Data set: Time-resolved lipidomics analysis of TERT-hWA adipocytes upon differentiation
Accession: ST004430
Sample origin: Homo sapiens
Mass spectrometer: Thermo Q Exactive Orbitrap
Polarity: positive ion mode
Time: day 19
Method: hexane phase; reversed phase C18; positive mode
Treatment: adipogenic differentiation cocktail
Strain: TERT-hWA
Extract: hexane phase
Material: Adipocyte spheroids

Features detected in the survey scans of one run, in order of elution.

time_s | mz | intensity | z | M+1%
1982 | 508.859 | 3.2e4 | - | -
1982 | 426.843 | 2.7e4 | - | -
1982 | 578.804 | 2.7e4 | - | -
1982 | 380.839 | 2.4e4 | - | -
1982 | 770.793 | 2.2e4 | - | -
1982 | 646.793 | 2.0e4 | - | -
1982 | 303.898 | 1.9e4 | - | -
1982 | 584.803 | 1.8e4 | - | -
1982 | 606.867 | 1.8e4 | - | -
1982 | 466.879 | 1.4e4 | - | -
1982 | 650.791 | 1.3e4 | - | -
1982 | 674.854 | 1.2e4 | - | -
1982 | 718.778 | 1.1e4 | - | -
1982 | 428.840 | 1.0e4 | - | -
1982 | 302.892 | 9.6e3 | - | -
1984 | 374.840 | 7.8e4 | - | -
1984 | 442.828 | 5.7e4 | - | -
1984 | 414.878 | 4.9e4 | - | -
1984 | 482.865 | 4.1e4 | - | -
1984 | 566.830 | 3.8e4 | - | -
1984 | 634.819 | 3.1e4 | - | -
1984 | 358.855 | 2.8e4 | - | -
1984 | 355.287 | 2.7e4 | - | -
1984 | 702.805 | 2.5e4 | - | -
1984 | 312.852 | 2.0e4 | - | -
1984 | 556.807 | 1.5e4 | - | -
1984 | 582.803 | 1.5e4 | - | -
1984 | 838.780 | 1.2e4 | - | -
1984 | 624.795 | 1.2e4 | - | -
1984 | 386.926 | 1.2e4 | - | -
1984 | 454.914 | 1.2e4 | - | -
1984 | 390.814 | 1.1e4 | - | -
1984 | 360.851 | 1.1e4 | - | -
1984 | 285.891 | 9.9e3 | - | -
1984 | 404.849 | 9.6e3 | - | -
1984 | 369.888 | 8.7e3 | - | -
1984 | 304.025 | 8.0e3 | - | -
1984 | 471.892 | 7.6e3 | - | -
1987 | 538.879 | 2.1e4 | - | -
1987 | 420.834 | 1.9e4 | - | -
1987 | 322.826 | 1.7e4 | - | -
1987 | 516.773 | 1.5e4 | - | -
1987 | 640.775 | 1.4e4 | - | -
1987 | 432.800 | 1.3e4 | - | -
1987 | 448.785 | 1.2e4 | - | -
1987 | 680.810 | 1.2e4 | - | -
1987 | 458.802 | 1.2e4 | - | -
1987 | 708.763 | 1.2e4 | - | -
1987 | 386.796 | 1.2e4 | - | -
1987 | 262.916 | 1.1e4 | - | -
1987 | 292.864 | 1.1e4 | - | -
1987 | 692.784 | 1.0e4 | - | -
1987 | 436.855 | 9.9e3 | - | -
1987 | 690.831 | 9.6e3 | - | -
1987 | 268.140 | 9.5e3 | - | -
1990 | 346.889 | 6.3e4 | 1 | 15
1990 | 696.788 | 1.2e4 | - | -
1990 | 520.772 | 1.2e4 | - | -
1990 | 280.899 | 1.1e4 | - | -
1990 | 588.760 | 9.7e3 | - | -
1990 | 284.172 | 7.3e3 | - | -
1993 | 278.902 | 7.1e4 | - | -
1993 | 402.903 | 3.6e4 | 1 | 30
1993 | 270.972 | 3.1e4 | - | -
1993 | 470.892 | 2.9e4 | - | -
1993 | 612.823 | 1.4e4 | - | -
1993 | 546.754 | 9.1e3 | - | -
1993 | 308.848 | 9.0e3 | - | -
1993 | 510.798 | 7.7e3 | - | -
1993 | 686.765 | 7.7e3 | - | -
1995 | 352.846 | 3.3e4 | - | -
1995 | 482.803 | 1.3e4 | - | -
1995 | 578.744 | 1.2e4 | - | -
1995 | 251.941 | 9.5e3 | - | -
1995 | 606.806 | 9.4e3 | - | -
1995 | 351.855 | 8.7e3 | - | -
1995 | 454.784 | 7.9e3 | - | -
1998 | 334.916 | 3.0e4 | - | -
1998 | 476.849 | 2.2e4 | 1 | 39
1998 | 307.955 | 1.4e4 | - | -
1998 | 674.794 | 8.6e3 | - | -
1998 | 406.245 | 7.5e3 | - | -
2001 | 330.863 | 2.7e4 | - | -
2001 | 634.757 | 1.3e4 | - | -
2001 | 366.808 | 9.5e3 | - | -
2001 | 341.905 | 8.4e3 | - | -
2001 | 702.745 | 7.0e3 | - | -
2003 | 408.860 | 1.6e4 | - | -
2003 | 258.930 | 1.2e4 | - | -
2003 | 293.211 | 7.6e3 | - | -
2006 | 326.986 | 1.7e4 | - | -
2006 | 464.875 | 1.1e4 | - | -
2006 | 584.700 | 9.9e3 | - | -
2006 | 341.978 | 8.9e3 | - | -
2006 | 322.934 | 7.1e3 | - | -
2009 | 283.867 | 8.9e3 | - | -
2009 | 374.255 | 8.2e3 | - | -
2009 | 414.817 | 7.8e3 | - | -
2012 | 381.900 | 1.5e4 | - | -
2012 | 300.025 | 1.4e4 | - | -
